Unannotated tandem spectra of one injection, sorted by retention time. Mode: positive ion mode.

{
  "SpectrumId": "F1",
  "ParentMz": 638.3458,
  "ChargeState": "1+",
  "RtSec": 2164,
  "productMz": [526.349, 581.312, 582.312, 583.395, 621.256],
  "intensity": [25, 181, 1000, 41, 189]
}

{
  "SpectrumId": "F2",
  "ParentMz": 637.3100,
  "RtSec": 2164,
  "productMz": [353.191, 393.090, 525.185, 581.248, 637.305],
  "intensity": [29, 68, 210, 1000, 265]
}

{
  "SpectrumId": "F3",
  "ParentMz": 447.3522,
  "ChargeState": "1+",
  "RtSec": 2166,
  "productMz": [99.052, 141.087, 149.039, 223.913, 289.108, 307.217, 337.373, 387.368, 402.671, 415.303, 429.254, 431.042, 431.895, 438.876],
  "intensity": [196, 821, 86, 46, 917, 280, 67, 73, 53, 59, 489, 1000, 59, 328]
}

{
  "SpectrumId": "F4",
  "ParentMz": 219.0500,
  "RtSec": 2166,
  "productMz": [95.050, 105.046, 141.002, 219.050],
  "intensity": [42, 45, 451, 1000]
}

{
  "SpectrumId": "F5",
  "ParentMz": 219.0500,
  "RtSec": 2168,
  "productMz": [135.170, 140.939, 145.190, 149.155, 159.119, 159.972, 161.078, 175.063, 178.148, 191.219, 201.249],
  "intensity": [33, 1000, 67, 151, 75, 32, 25, 31, 104, 82, 163]
}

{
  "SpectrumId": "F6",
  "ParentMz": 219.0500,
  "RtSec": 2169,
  "productMz": [77.084, 99.123, 107.125, 141.007, 142.173, 149.057, 159.153, 163.167, 191.092, 201.155],
  "intensity": [37, 47, 59, 1000, 80, 110, 147, 150, 44, 245]
}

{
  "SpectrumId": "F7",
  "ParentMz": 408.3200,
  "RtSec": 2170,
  "productMz": [113.106, 132.966, 244.979, 247.139, 250.972, 266.138, 327.291, 331.334, 348.148, 363.287, 364.435, 390.345, 391.303, 399.832],
  "intensity": [48, 31, 29, 35, 86, 37, 32, 58, 49, 1000, 58, 260, 181, 51]
}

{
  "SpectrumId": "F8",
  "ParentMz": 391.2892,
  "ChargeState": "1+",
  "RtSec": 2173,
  "productMz": [71.077, 113.123, 148.966, 166.966, 177.131, 195.145, 251.102, 260.173, 261.087, 279.082, 373.300],
  "intensity": [141, 237, 657, 245, 21, 39, 21, 27, 168, 1000, 58]
}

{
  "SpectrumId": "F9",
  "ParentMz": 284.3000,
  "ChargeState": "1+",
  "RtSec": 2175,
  "productMz": [158.181, 186.167, 200.211, 214.215, 222.956, 239.200, 242.190, 247.290, 248.243, 249.234, 252.242, 256.225, 266.199, 267.329],
  "intensity": [165, 43, 37, 61, 81, 41, 27, 39, 65, 549, 38, 186, 222, 1000]
}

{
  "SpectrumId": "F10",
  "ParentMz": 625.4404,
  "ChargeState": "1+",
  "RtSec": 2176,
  "productMz": [219.145, 222.010, 296.057, 370.176, 419.331, 540.062, 567.317, 568.566, 569.466, 592.394, 598.483, 607.458, 608.554, 617.512],
  "intensity": [235, 178, 208, 182, 218, 179, 201, 197, 231, 197, 207, 1000, 289, 190]
}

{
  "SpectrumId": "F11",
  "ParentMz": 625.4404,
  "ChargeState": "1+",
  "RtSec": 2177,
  "productMz": [219.258, 294.968, 355.284, 361.263, 369.276, 418.256, 535.400, 569.326, 578.365, 585.382, 607.673, 608.366, 616.337, 617.584],
  "intensity": [622, 590, 283, 270, 375, 287, 240, 289, 284, 291, 1000, 954, 279, 562]
}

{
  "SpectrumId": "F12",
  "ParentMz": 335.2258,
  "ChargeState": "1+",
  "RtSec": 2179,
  "productMz": [113.099, 149.195, 205.101, 215.184, 223.094, 261.139, 275.226, 279.100, 289.292, 291.257, 299.305, 317.233, 318.232, 319.388],
  "intensity": [240, 378, 1000, 164, 849, 183, 151, 167, 181, 153, 200, 910, 293, 170]
}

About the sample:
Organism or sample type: Mus musculus
Mass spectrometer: LTQ Orbitrap Velos
Preparation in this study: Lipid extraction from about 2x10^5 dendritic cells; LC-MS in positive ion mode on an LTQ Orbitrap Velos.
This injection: method: lipidomics, positive mode, LTQ Orbitrap Velos; time: 8 h; material: dendritic cells; treatment: West Nile virus wild type (WNV-NY)
Project: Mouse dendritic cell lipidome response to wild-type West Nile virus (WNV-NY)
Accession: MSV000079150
